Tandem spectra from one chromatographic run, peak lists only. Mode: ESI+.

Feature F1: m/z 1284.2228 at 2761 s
(1282.3661,0.24)
(1281.5526,0.24)
(1265.7394,0.22)
(1264.1465,0.22)
(1242.0162,0.16)
(1239.1239,0.14)
(1237.6421,0.07)
(1235.2362,0.10)
(1215.7189,0.43)
(1210.2067,0.10)
(1209.4429,1.00)
(1152.3990,0.11)
(1015.6395,0.07)
(987.8189,0.09)
(959.6296,0.11)
(934.7700,0.11)
(930.8326,0.10)
(597.2296,0.10)
(574.2333,0.08)
(549.3945,0.07)
(397.4366,0.08)
(359.2135,0.17)

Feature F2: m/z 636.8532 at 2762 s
(629.7042,0.05)
(628.7365,0.72)
(628.0407,1.00)
(620.2850,0.07)
(619.4551,0.06)
(607.2415,0.08)
(606.2890,0.11)
(584.8558,0.08)
(584.0549,0.09)
(503.5568,0.29)
(502.8451,0.36)
(494.5576,0.05)
(399.0039,0.11)
(383.4091,0.07)
(377.9387,0.06)
(377.0062,0.06)
(354.9587,0.07)
(295.8713,0.08)
(273.8613,0.10)
(229.9354,0.09)
(221.2540,0.08)
(177.1301,0.07)

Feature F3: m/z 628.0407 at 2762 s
(608.6225,0.06)
(606.2780,0.17)
(584.0692,0.25)
(503.5550,0.48)
(502.8045,1.00)
(495.1833,0.07)
(494.4405,0.27)
(480.9549,0.12)
(459.1576,0.14)
(421.0853,0.10)
(399.1136,0.09)
(377.7408,0.11)
(376.8311,0.16)
(354.8653,0.29)
(339.3134,0.07)
(332.8675,0.10)
(273.7874,0.17)
(265.1838,0.17)
(229.7785,0.15)
(221.0678,0.29)
(207.7768,0.14)
(177.1961,0.15)

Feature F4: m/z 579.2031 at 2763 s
(558.3607,0.05)
(557.2268,0.12)
(534.9916,0.15)
(482.0363,0.04)
(481.0711,1.00)
(472.2675,0.19)
(416.0407,0.05)
(393.7256,0.05)
(371.9821,0.09)
(349.7213,0.13)
(329.4025,0.13)
(327.9692,0.25)
(305.9368,0.11)
(295.7054,0.11)
(273.8441,0.09)
(265.1588,0.06)
(251.8690,0.23)
(221.1656,0.26)
(207.8416,0.09)
(199.1994,0.07)

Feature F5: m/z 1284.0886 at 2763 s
(1282.2961,1.00)
(1273.8768,0.34)
(1266.9796,0.45)
(1264.8029,0.27)
(1263.9952,0.13)
(1255.6184,0.35)
(1233.8945,0.31)
(1229.8661,0.80)
(1224.3499,0.23)
(1213.2869,0.37)
(1209.5535,0.48)
(1205.3265,0.15)
(1177.7795,0.20)
(1139.2520,0.16)
(1086.6510,0.20)
(1060.6660,0.32)
(956.0520,0.13)
(799.6380,0.31)
(777.6191,0.26)
(691.7092,0.30)
(663.7142,0.19)
(612.0782,0.13)

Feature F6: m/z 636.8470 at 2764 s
(629.1744,0.15)
(628.2352,1.00)
(606.1826,0.06)
(584.7831,0.06)
(504.0446,0.05)
(503.1062,0.39)
(494.2036,0.04)
(377.0312,0.06)
(354.8752,0.04)
(229.7812,0.04)

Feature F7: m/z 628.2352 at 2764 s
(606.2532,0.16)
(584.6796,0.08)
(583.9297,0.14)
(504.0507,0.05)
(503.0286,1.00)
(494.1833,0.10)
(481.0531,0.05)
(459.0455,0.04)
(398.7750,0.11)
(383.2145,0.07)
(377.4268,0.07)
(376.8081,0.10)
(354.9492,0.10)
(339.3563,0.08)
(309.2920,0.05)
(273.7947,0.11)
(265.3107,0.05)
(229.7438,0.19)
(221.2256,0.15)
(199.1782,0.08)
(177.1919,0.09)
(133.1031,0.07)

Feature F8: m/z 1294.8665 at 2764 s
(1293.0624,0.09)
(1292.2738,0.08)
(1288.3542,0.09)
(1287.3529,0.12)
(1286.5787,0.31)
(1285.7902,0.54)
(1277.5923,0.08)
(1256.4391,0.20)
(1229.6060,0.48)
(1228.6447,1.00)
(1205.6331,0.10)
(1195.2603,0.07)
(1172.9009,0.08)
(1172.2168,0.21)
(1163.8853,0.06)
(1153.6882,0.06)
(1039.0793,0.06)
(879.5967,0.16)
(695.2887,0.13)
(625.6258,0.09)
(624.6517,0.14)
(553.5505,0.10)

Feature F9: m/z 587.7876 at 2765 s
(579.6549,0.53)
(578.9524,1.00)
(570.2542,0.05)
(569.2333,0.04)
(557.2056,0.05)
(541.0531,0.06)
(535.1771,0.05)
(481.9881,0.05)
(481.0472,0.24)
(393.9253,0.04)
(371.6799,0.05)
(349.9406,0.06)
(295.7374,0.04)
(251.8831,0.05)

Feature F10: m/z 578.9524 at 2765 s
(557.6701,0.05)
(556.9730,0.14)
(534.9713,0.11)
(496.4166,0.06)
(481.0416,1.00)
(472.4209,0.27)
(408.4584,0.05)
(393.8246,0.06)
(371.8712,0.12)
(349.9127,0.29)
(339.8039,0.06)
(329.2367,0.07)
(327.8657,0.28)
(309.2090,0.07)
(305.7578,0.12)
(295.8229,0.07)
(285.2288,0.09)
(273.7553,0.10)
(265.3075,0.13)
(229.7884,0.13)
(221.2332,0.12)
(177.1861,0.09)

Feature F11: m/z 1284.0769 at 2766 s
(1281.7574,1.00)
(1273.6382,0.28)
(1266.2225,0.59)
(1261.3776,0.45)
(1252.4053,0.36)
(1239.4830,0.25)
(1238.1620,0.38)
(1228.4342,0.19)
(1216.4724,0.17)
(1209.6294,0.81)
(1204.5823,0.17)
(1200.6801,0.14)
(1187.0579,0.21)
(1111.1067,0.16)
(1081.4856,0.20)
(1071.0310,0.14)
(984.3173,0.15)
(899.0774,0.22)
(788.7213,0.15)
(709.6313,0.20)
(551.4103,0.17)
(481.5399,0.20)

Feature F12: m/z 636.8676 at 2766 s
(629.1797,0.15)
(628.1783,1.00)
(606.7209,0.05)
(584.2099,0.07)
(504.0493,0.05)
(503.1270,0.35)
(399.0978,0.05)
(377.0094,0.06)
(273.9079,0.08)
(229.7428,0.04)

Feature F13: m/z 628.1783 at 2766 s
(608.4182,0.08)
(606.7963,0.08)
(605.9445,0.22)
(584.0657,0.20)
(562.0698,0.06)
(506.5644,0.06)
(503.5578,0.23)
(502.9304,1.00)
(494.5261,0.27)
(398.9348,0.11)
(383.2003,0.05)
(376.9370,0.12)
(354.8015,0.16)
(353.3513,0.08)
(340.2361,0.06)
(339.1324,0.06)
(333.1235,0.08)
(309.3279,0.07)
(265.1020,0.06)
(251.8360,0.16)
(221.2178,0.12)
(133.1433,0.11)

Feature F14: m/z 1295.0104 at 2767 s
(1292.6711,0.10)
(1287.9613,0.05)
(1286.8419,0.31)
(1286.0815,0.24)
(1257.3921,0.06)
(1236.2023,0.05)
(1229.5051,0.43)
(1228.5740,1.00)
(1172.7294,0.21)
(1171.7019,0.14)
(1081.8046,0.07)
(1049.6182,0.05)
(1037.8354,0.07)
(951.6709,0.06)
(880.5248,0.06)
(879.6030,0.08)
(809.5417,0.05)
(808.3596,0.05)
(695.3067,0.08)
(657.3173,0.07)
(624.4466,0.12)
(553.4614,0.07)

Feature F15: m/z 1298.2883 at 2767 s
(1291.0073,0.06)
(1290.1449,0.61)
(1289.2572,1.00)

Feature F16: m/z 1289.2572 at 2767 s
(1287.3619,0.52)
(1282.3987,0.16)
(1280.2850,0.57)
(1255.0466,0.40)
(1254.0542,0.33)
(1253.1998,1.00)
(1245.2190,0.20)
(1240.4476,0.29)
(1034.8751,0.22)

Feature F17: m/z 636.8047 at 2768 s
(629.2105,0.14)
(628.1829,1.00)
(619.2198,0.05)
(606.1876,0.06)
(583.9283,0.05)
(504.1845,0.06)
(503.1389,0.40)
(420.9467,0.06)
(398.7834,0.04)
(376.9211,0.07)
(354.9288,0.05)
(339.4177,0.04)
(317.7474,0.04)
(295.7332,0.05)
(273.8439,0.08)
(251.7197,0.06)
(229.8127,0.05)
(177.1878,0.05)

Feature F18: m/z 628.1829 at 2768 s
(608.5820,0.06)
(606.1603,0.10)
(584.1971,0.06)
(550.7766,0.04)
(504.0902,0.08)
(502.9832,1.00)
(471.8183,0.04)
(459.1016,0.05)
(398.8933,0.05)
(383.3241,0.08)
(376.8751,0.13)
(354.9156,0.09)
(353.3123,0.06)
(309.3321,0.04)
(295.7025,0.08)
(273.8001,0.08)
(265.1835,0.06)
(251.8345,0.17)
(243.2874,0.07)
(221.1806,0.12)
(177.2064,0.11)

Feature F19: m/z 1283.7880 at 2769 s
(1281.9972,0.43)
(1281.1893,1.00)
(1276.6639,0.09)
(1271.8103,0.13)
(1266.8455,0.18)
(1264.1219,0.45)
(1263.2789,0.31)
(1259.4337,0.23)
(1239.8250,0.14)
(1196.4302,0.12)
(1195.7383,0.17)
(1184.7178,0.11)
(1173.7952,0.12)
(1148.1853,0.23)
(1145.4238,0.37)
(1129.8431,0.22)
(1088.0385,0.15)
(1055.8615,0.14)
(1025.5701,0.10)
(1003.0984,0.12)
(631.0508,0.11)
(618.6092,0.28)

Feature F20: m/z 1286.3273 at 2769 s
(1220.6199,1.00)
(1210.0607,0.57)
(1163.9586,0.23)
(1033.6093,0.08)
(864.6403,0.04)
(863.7736,0.12)
(792.6439,0.05)
(679.6749,0.04)
(608.4123,0.07)
(537.5207,0.07)

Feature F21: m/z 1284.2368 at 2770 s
(1282.1125,0.88)
(1267.7905,0.21)
(1265.9789,0.15)
(1264.0792,0.15)
(1250.5588,0.10)
(1239.4602,0.11)
(1238.2969,0.07)
(1226.6237,0.14)
(1219.5305,0.69)
(1217.0656,0.07)
(1209.3409,1.00)
(1203.4034,0.10)
(1172.8792,0.09)
(1148.9972,0.11)
(1124.8220,0.09)
(1096.6040,0.15)
(1088.8246,0.11)
(1072.1736,0.11)
(900.3787,0.06)
(586.2604,0.08)
(577.1381,0.09)
(401.2162,0.07)

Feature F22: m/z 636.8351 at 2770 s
(628.6855,0.50)
(627.9783,1.00)
(619.3911,0.06)
(607.1302,0.04)
(606.2038,0.08)
(584.3140,0.09)
(503.9409,0.06)
(503.1170,0.54)
(494.2545,0.06)
(398.8360,0.07)
(383.4456,0.05)
(376.7632,0.05)
(355.0377,0.05)
(339.3414,0.06)
(273.8044,0.11)
(229.8683,0.07)
(221.1623,0.06)
(177.2207,0.06)

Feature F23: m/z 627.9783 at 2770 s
(608.0889,0.06)
(606.7580,0.06)
(605.8992,0.11)
(584.0676,0.14)
(504.1142,0.07)
(503.1046,1.00)
(494.5461,0.24)
(449.9769,0.05)
(383.3198,0.09)
(376.9016,0.09)
(353.3104,0.06)
(339.3358,0.12)
(317.7441,0.06)
(309.3110,0.06)
(273.8451,0.17)
(265.0690,0.10)
(243.1675,0.07)
(221.2295,0.16)
(207.8608,0.11)
(199.1828,0.08)
(177.1842,0.07)
(133.1298,0.09)

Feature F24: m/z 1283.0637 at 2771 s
(1280.9728,1.00)
(1266.6010,0.33)
(1263.4727,0.15)
(1262.8436,0.36)
(1255.0182,0.27)
(1235.7501,0.12)
(1229.3503,0.45)
(1221.5846,0.18)
(1203.4990,0.20)
(1202.4729,0.19)
(1161.0508,0.08)
(1068.1841,0.18)
(1043.2103,0.09)
(1041.2507,0.17)
(1039.7386,0.11)
(1033.7111,0.13)
(982.7526,0.13)
(830.0362,0.17)
(817.5933,0.16)
(793.2139,0.11)
(559.7744,0.15)
(450.3715,0.08)

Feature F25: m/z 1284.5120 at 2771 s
(1281.9994,0.10)
(1267.8228,0.17)
(1265.8856,0.04)
(1261.9381,0.04)
(1259.3805,0.12)
(1246.5588,0.05)
(1212.7094,0.04)
(1209.5056,1.00)
(1195.7900,0.08)
(1152.9498,0.05)
(1125.0449,0.05)
(947.9227,0.05)
(586.4933,0.06)
(359.3547,0.06)

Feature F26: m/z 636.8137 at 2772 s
(628.7266,0.46)
(628.0089,1.00)
(619.7043,0.06)
(606.8110,0.05)
(606.0137,0.05)
(584.1881,0.10)
(504.1836,0.07)
(503.1283,0.46)
(494.5098,0.05)
(398.7353,0.05)
(383.2902,0.05)
(377.0032,0.08)
(354.8906,0.04)
(339.3931,0.06)
(273.9087,0.09)
(251.7691,0.09)
(221.2188,0.08)
(177.1764,0.04)

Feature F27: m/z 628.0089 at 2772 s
(605.8830,0.12)
(584.5883,0.06)
(583.9307,0.09)
(509.1560,0.05)
(503.0085,1.00)
(494.3069,0.21)
(398.7973,0.07)
(376.8313,0.17)
(354.7818,0.11)
(353.3334,0.05)
(339.4004,0.05)
(317.7132,0.05)
(273.8285,0.08)
(265.0907,0.13)
(251.7582,0.17)
(221.1775,0.11)
(199.1983,0.04)
(133.1143,0.05)

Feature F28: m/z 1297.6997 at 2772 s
(1291.1071,0.07)
(1290.1685,0.69)
(1289.2092,1.00)
(1229.6506,0.07)
(1228.8564,0.04)

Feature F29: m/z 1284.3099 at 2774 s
(1281.9161,0.19)
(1267.4791,0.06)
(1266.1610,0.08)
(1265.5367,0.13)
(1210.1997,0.17)
(1209.4033,1.00)
(1199.9055,0.08)
(1185.3245,0.04)
(448.1262,0.06)

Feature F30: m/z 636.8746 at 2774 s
(628.7680,0.48)
(628.0212,1.00)
(619.6272,0.07)
(606.2602,0.07)
(584.2459,0.10)
(504.1649,0.07)
(503.0700,0.43)
(399.0305,0.06)
(383.4503,0.04)
(376.8398,0.04)
(354.9821,0.06)
(317.7898,0.05)
(273.8950,0.07)
(251.8131,0.08)
(229.7359,0.05)
(221.1551,0.05)
(177.1458,0.05)

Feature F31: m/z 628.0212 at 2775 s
(608.6655,0.04)
(606.2975,0.15)
(583.8139,0.09)
(506.4826,0.06)
(503.0107,1.00)
(494.4245,0.27)
(398.7992,0.09)
(397.4868,0.05)
(383.4315,0.06)
(377.3731,0.04)
(376.7175,0.13)
(354.9273,0.06)
(327.2224,0.05)
(309.2948,0.06)
(273.7183,0.15)
(265.2700,0.08)
(251.7310,0.20)
(243.2021,0.06)
(229.8036,0.17)
(221.2401,0.16)
(177.2085,0.11)

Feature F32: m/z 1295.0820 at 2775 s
(1288.8214,0.13)
(1287.0438,0.05)
(1286.0011,0.26)
(1274.5886,0.12)
(1270.5160,0.10)
(1266.3163,0.06)
(1253.9098,0.05)
(1247.0605,0.07)
(1244.0868,0.06)
(1230.2279,0.09)
(1229.5006,0.11)
(1228.6110,1.00)
(1211.8069,0.08)
(1201.2874,0.06)
(1172.3383,0.15)
(1050.7274,0.05)
(1049.7053,0.06)
(879.6767,0.08)
(808.5401,0.05)
(695.4207,0.07)
(624.4534,0.15)

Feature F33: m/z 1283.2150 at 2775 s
(1280.8588,0.78)
(1274.0038,0.13)
(1273.0831,0.04)
(1262.9425,1.00)
(1262.0742,0.24)
(1261.0004,0.31)
(1250.3936,0.13)
(1247.4607,0.25)
(1243.6277,0.04)
(1237.4918,0.11)
(1218.0454,0.09)
(1217.2410,0.04)
(1190.3889,0.06)
(1151.0134,0.09)
(1080.9708,0.16)
(1070.5055,0.06)
(1009.4393,0.06)
(962.9717,0.05)
(898.7701,0.05)

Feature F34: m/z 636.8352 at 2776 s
(628.7474,0.47)
(628.0956,1.00)
(619.3290,0.05)
(606.2439,0.07)
(584.7831,0.06)
(584.0262,0.05)
(503.6020,0.24)
(502.9223,0.32)
(494.4216,0.06)
(420.9386,0.05)
(398.7105,0.05)
(383.4088,0.04)
(376.9545,0.08)
(354.9752,0.07)
(295.7047,0.08)
(265.2555,0.04)
(229.7852,0.08)
(177.1560,0.04)

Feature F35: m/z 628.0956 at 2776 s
(608.6185,0.05)
(606.6031,0.05)
(605.9131,0.08)
(584.7189,0.10)
(584.0350,0.10)
(503.9881,0.04)
(503.0850,1.00)
(494.5515,0.11)
(458.9874,0.05)
(442.6983,0.07)
(398.9421,0.09)
(376.6762,0.10)
(354.7171,0.10)
(353.3295,0.06)
(273.7923,0.14)
(221.1758,0.13)
(199.2184,0.06)
(177.1006,0.09)

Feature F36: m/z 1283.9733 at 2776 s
(1281.5718,1.00)
(1266.0026,0.62)
(1245.7119,0.17)
(1236.2079,0.22)
(1226.4310,0.24)
(1221.8502,0.27)
(1219.1561,0.49)
(1217.2004,0.13)
(1212.7512,0.28)
(1209.5105,0.15)
(1170.3877,0.16)
(1156.9327,0.20)
(1077.4868,0.33)
(1071.8110,0.41)
(1070.5747,0.11)
(1012.4265,0.16)
(968.5806,0.18)
(899.9792,0.20)
(886.0846,0.26)
(849.5944,0.15)
(825.5997,0.26)
(692.9578,0.16)

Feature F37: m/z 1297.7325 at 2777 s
(1290.5486,0.34)
(1289.7072,1.00)
(1288.8363,0.46)
(1229.4913,0.09)

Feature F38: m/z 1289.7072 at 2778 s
(1281.0503,0.70)
(1280.2731,0.75)
(1269.2048,0.22)
(1267.5270,0.58)
(1254.2998,0.94)
(1253.2556,1.00)
(1095.7344,0.20)
(1016.5615,0.36)
(945.8337,0.18)

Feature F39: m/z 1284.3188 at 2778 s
(1282.1565,0.50)
(1267.9437,0.33)
(1266.3059,0.15)
(1263.3722,0.34)
(1262.0370,0.16)
(1260.5895,0.53)
(1248.6558,0.16)
(1245.6343,0.23)
(1238.1785,0.29)
(1226.6240,0.37)
(1226.0046,0.14)
(1210.0732,0.36)
(1209.2544,1.00)
(1203.6865,0.21)
(1111.4510,0.23)
(1102.9441,0.30)
(1025.1353,0.14)
(972.7042,0.13)
(900.1786,0.23)
(770.4076,0.12)
(638.3687,0.21)
(362.3658,0.21)

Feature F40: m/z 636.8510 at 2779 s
(628.6720,0.64)
(627.9510,1.00)
(619.5220,0.05)
(606.2271,0.10)
(584.7160,0.06)
(583.9844,0.06)
(504.0653,0.06)
(503.0851,0.47)
(443.0401,0.04)
(420.9175,0.04)
(398.7515,0.08)
(383.3697,0.05)
(377.0497,0.10)
(354.9448,0.06)
(295.7247,0.09)
(273.7559,0.12)
(265.1958,0.04)
(229.8199,0.07)
(221.0917,0.05)
(177.2038,0.05)

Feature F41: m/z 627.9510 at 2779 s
(606.6766,0.05)
(606.0549,0.08)
(584.2342,0.14)
(503.1100,1.00)
(459.2044,0.05)
(383.4250,0.05)
(376.7442,0.09)
(354.8818,0.10)
(339.3959,0.08)
(295.7480,0.12)
(273.7392,0.10)
(265.1109,0.05)
(251.7206,0.11)
(243.2597,0.07)
(221.2673,0.10)
(207.8232,0.08)
(199.1600,0.05)
(177.1535,0.06)

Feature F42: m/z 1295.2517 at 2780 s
(1293.4103,0.07)
(1288.8796,1.00)
(1287.4470,0.08)
(1286.4154,0.12)
(1285.6049,0.06)
(1277.0575,0.05)
(1275.3794,0.11)
(1271.7804,0.08)
(1229.3934,0.33)
(1228.3403,0.18)
(1171.9341,0.12)
(950.6228,0.06)
(695.2704,0.05)
(624.5278,0.05)

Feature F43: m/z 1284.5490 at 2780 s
(1282.9994,0.12)
(1282.1591,0.13)
(1265.1001,0.27)
(1255.0408,0.32)
(1248.9594,0.08)
(1248.1686,0.14)
(1235.8376,0.17)
(1210.0601,0.54)
(1209.2507,1.00)
(1196.8928,0.09)
(1177.1073,0.12)
(1176.3408,0.12)
(1123.7340,0.06)
(1103.3214,0.13)
(954.3589,0.09)
(941.6263,0.05)
(900.0101,0.08)
(857.8030,0.05)
(754.1503,0.11)
(717.3889,0.05)
(638.7264,0.05)
(504.8217,0.05)

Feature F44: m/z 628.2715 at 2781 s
(606.7687,0.05)
(606.0485,0.06)
(584.2186,0.13)
(559.5495,0.04)
(503.0046,1.00)
(494.5100,0.13)
(464.5565,0.05)
(420.8500,0.11)
(398.9323,0.07)
(383.3664,0.05)
(376.7981,0.12)
(354.8298,0.06)
(339.3449,0.06)
(273.7833,0.14)
(251.0923,0.05)
(221.1665,0.11)
(207.8819,0.07)
(177.1827,0.10)
(133.0784,0.05)

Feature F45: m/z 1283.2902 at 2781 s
(1280.7903,1.00)
(1268.0886,0.57)
(1266.1979,0.44)
(1262.6029,0.60)
(1246.7108,0.39)
(1245.7449,0.33)
(1222.0957,0.52)
(1200.3064,0.22)
(1176.8712,0.53)
(1126.8298,0.86)
(1089.5828,0.63)
(1084.7800,0.27)
(1038.9092,0.55)
(997.6583,0.22)
(957.8856,0.16)
(894.6037,0.14)
(805.6895,0.37)
(684.4781,0.50)
(620.8371,0.10)
(619.7239,0.11)
(471.3637,0.25)
(431.2152,0.20)

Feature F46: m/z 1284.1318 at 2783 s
(1281.8480,1.00)
(1276.5134,0.66)
(1266.1240,0.77)
(1264.0762,0.19)
(1259.4756,0.36)
(1241.7103,0.34)
(1239.7180,0.32)
(1218.1796,0.24)
(1209.8578,0.23)
(1203.0449,0.22)
(1197.9238,0.13)
(1165.9471,0.11)
(1145.6763,0.13)
(1125.8240,0.11)
(1100.7494,0.11)
(1070.2908,0.12)
(1039.0007,0.25)
(1037.2699,0.23)
(1000.1536,0.12)
(794.4387,0.12)
(770.6361,0.24)
(564.2708,0.17)

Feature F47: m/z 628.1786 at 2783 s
(608.5548,0.04)
(607.2908,0.05)
(606.1535,0.16)
(583.9863,0.14)
(503.5132,0.22)
(502.8703,1.00)
(494.4061,0.15)
(485.5551,0.05)
(458.8958,0.04)
(445.4610,0.05)
(398.9088,0.15)
(383.2820,0.09)
(377.1005,0.12)
(355.0835,0.20)
(273.8625,0.12)
(265.2506,0.05)
(251.7348,0.11)
(243.2454,0.05)
(221.1633,0.16)
(207.7912,0.09)
(199.2389,0.11)
(177.1538,0.11)

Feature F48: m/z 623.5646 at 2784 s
(615.2219,1.00)
(593.3044,0.06)
(570.9524,0.04)
(503.6009,0.12)
(502.8554,0.20)
(407.9305,0.04)
(385.7691,0.05)
(364.0018,0.08)
(357.3137,0.04)
(341.9419,0.07)
(313.3260,0.04)
(295.8535,0.05)
(251.7988,0.07)

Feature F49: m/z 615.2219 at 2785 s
(593.1530,0.24)
(571.0291,0.28)
(532.3775,0.05)
(503.5584,0.26)
(502.8504,1.00)
(494.4034,0.13)
(480.7735,0.07)
(459.0178,0.07)
(419.4906,0.07)
(385.6991,0.15)
(363.7859,0.13)
(357.3552,0.20)
(341.8538,0.47)
(319.7262,0.24)
(313.3296,0.09)
(309.2550,0.11)
(295.6990,0.06)
(273.8024,0.13)
(265.2582,0.07)
(229.8081,0.15)
(221.1850,0.16)
(177.2169,0.11)

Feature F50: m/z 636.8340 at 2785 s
(628.7606,0.56)
(627.9553,1.00)
(619.6524,0.04)
(606.2691,0.06)
(584.7316,0.05)
(584.0172,0.06)
(503.5925,0.22)
(502.8436,0.24)
(494.4592,0.05)
(399.0178,0.07)
(383.3696,0.05)
(355.0030,0.06)
(295.8069,0.08)
(273.7624,0.07)
(229.7799,0.06)
(221.2821,0.06)
(177.0520,0.04)

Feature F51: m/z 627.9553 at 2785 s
(606.7330,0.05)
(605.8964,0.11)
(584.2236,0.16)
(562.2385,0.04)
(504.1121,0.07)
(503.0653,1.00)
(494.3579,0.13)
(458.9707,0.06)
(420.7171,0.05)
(398.7621,0.11)
(383.0770,0.04)
(376.8047,0.14)
(354.8110,0.08)
(353.2001,0.05)
(339.3868,0.06)
(273.9699,0.17)
(265.1569,0.08)
(251.8102,0.12)
(221.2101,0.16)
(133.1495,0.09)

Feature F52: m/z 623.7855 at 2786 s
(615.7164,0.49)
(614.9464,1.00)
(606.3096,0.10)
(605.1146,0.04)
(593.2028,0.09)
(571.2072,0.09)
(504.1709,0.07)
(503.0917,0.39)
(385.9680,0.09)
(363.8249,0.06)
(357.3450,0.05)
(341.7847,0.05)
(339.8018,0.04)
(317.7446,0.05)
(295.8401,0.05)
(273.8961,0.08)
(251.8695,0.07)
(221.1175,0.06)
(177.1331,0.05)

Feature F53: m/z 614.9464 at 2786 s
(593.8783,0.06)
(592.9182,0.17)
(591.5671,0.05)
(571.0346,0.25)
(549.0880,0.05)
(503.0502,1.00)
(494.3928,0.15)
(480.7277,0.07)
(407.7484,0.10)
(385.8113,0.15)
(363.9674,0.26)
(357.2657,0.17)
(341.8546,0.38)
(319.8757,0.08)
(317.7835,0.08)
(309.1817,0.08)
(287.1938,0.05)
(273.8230,0.19)
(265.1602,0.10)
(251.7933,0.20)
(221.2733,0.27)
(133.1170,0.12)

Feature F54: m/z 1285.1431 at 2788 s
(1282.9581,0.11)
(1261.3508,0.08)
(1240.1372,0.07)
(1211.5874,0.05)
(1210.5503,0.16)
(1209.7510,1.00)
(359.3980,0.04)

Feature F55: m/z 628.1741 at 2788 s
(608.5389,0.09)
(606.3298,0.14)
(584.7238,0.07)
(583.8918,0.17)
(506.4898,0.07)
(503.4920,0.29)
(502.8292,1.00)
(494.3793,0.31)
(442.8665,0.05)
(420.7667,0.08)
(399.2345,0.06)
(383.4289,0.11)
(376.9023,0.10)
(354.8201,0.13)
(339.2521,0.09)
(309.3475,0.06)
(282.2089,0.07)
(273.7157,0.16)
(265.2616,0.08)
(229.7812,0.13)
(207.7935,0.16)
(177.1871,0.18)

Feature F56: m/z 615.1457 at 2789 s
(593.6767,0.07)
(592.9114,0.18)
(571.1275,0.23)
(503.0509,1.00)
(494.4471,0.22)
(480.8676,0.09)
(419.4184,0.07)
(385.8696,0.10)
(363.8935,0.34)
(357.3402,0.12)
(342.4241,0.09)
(341.7850,0.35)
(319.8809,0.15)
(313.3778,0.12)
(309.3384,0.09)
(273.7792,0.19)
(265.1736,0.13)
(243.2883,0.12)
(221.1148,0.18)
(207.7672,0.09)
(177.2199,0.11)
(133.1404,0.09)

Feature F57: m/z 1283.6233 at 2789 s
(1282.0160,0.45)
(1281.1926,0.67)
(1263.2467,0.08)
(1262.1796,1.00)
(1251.5820,0.22)
(1245.6765,0.15)
(1242.1338,0.25)
(1235.6509,0.19)
(1183.3752,0.32)
(1143.9771,0.12)
(1088.6892,0.08)
(1028.2268,0.09)
(986.2415,0.10)
(914.3296,0.13)
(890.4309,0.09)
(882.1547,0.09)
(703.7426,0.15)
(684.6089,0.10)
(653.5078,0.06)
(587.9830,0.07)
(465.9993,0.10)
(408.0657,0.15)

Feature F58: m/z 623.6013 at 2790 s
(615.7090,0.52)
(614.9400,1.00)
(607.2459,0.05)
(606.3049,0.06)
(605.3383,0.05)
(593.2401,0.08)
(571.6450,0.08)
(570.9959,0.07)
(504.1642,0.06)
(503.1618,0.51)
(429.6891,0.06)
(408.0036,0.08)
(385.8650,0.07)
(364.4023,0.04)
(363.7639,0.09)
(341.9846,0.11)
(313.3302,0.06)
(295.6783,0.05)
(273.7159,0.07)
(229.8109,0.07)
(221.1864,0.05)

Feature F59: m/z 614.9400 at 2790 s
(593.1552,0.32)
(591.4981,0.07)
(570.9449,0.30)
(503.5576,0.25)
(502.8903,1.00)
(494.2939,0.15)
(480.9207,0.20)
(451.7527,0.08)
(429.7575,0.06)
(385.8764,0.19)
(363.8524,0.19)
(357.4337,0.22)
(341.8889,0.43)
(319.7550,0.20)
(309.0495,0.11)
(295.7195,0.15)
(265.2910,0.13)
(251.7553,0.31)
(243.2013,0.06)
(229.7973,0.32)
(221.1387,0.20)
(177.2088,0.19)

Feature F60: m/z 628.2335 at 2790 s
(606.1813,0.16)
(583.8699,0.06)
(504.0494,0.05)
(502.9895,1.00)
(494.4445,0.21)
(398.8993,0.09)
(383.2456,0.09)
(376.8988,0.08)
(376.2740,0.04)
(354.8320,0.10)
(309.3722,0.10)
(265.1112,0.05)
(251.7619,0.14)
(243.2589,0.08)
(229.7957,0.14)
(221.2056,0.07)

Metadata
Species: Natrarchaeobius chitinivorans
MS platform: LTQ XL
Study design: Intact polar lipids of halo(alkali)philic archaea from hypersaline lakes were profiled, one run per strain. The design is a survey of lipid composition across species, with no experimental treatment.
Sample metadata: material: archaeal biomass lipid extract; setting: hypersaline lake isolate
Data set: Lipidome of archaea From Hypersaline Lakes2
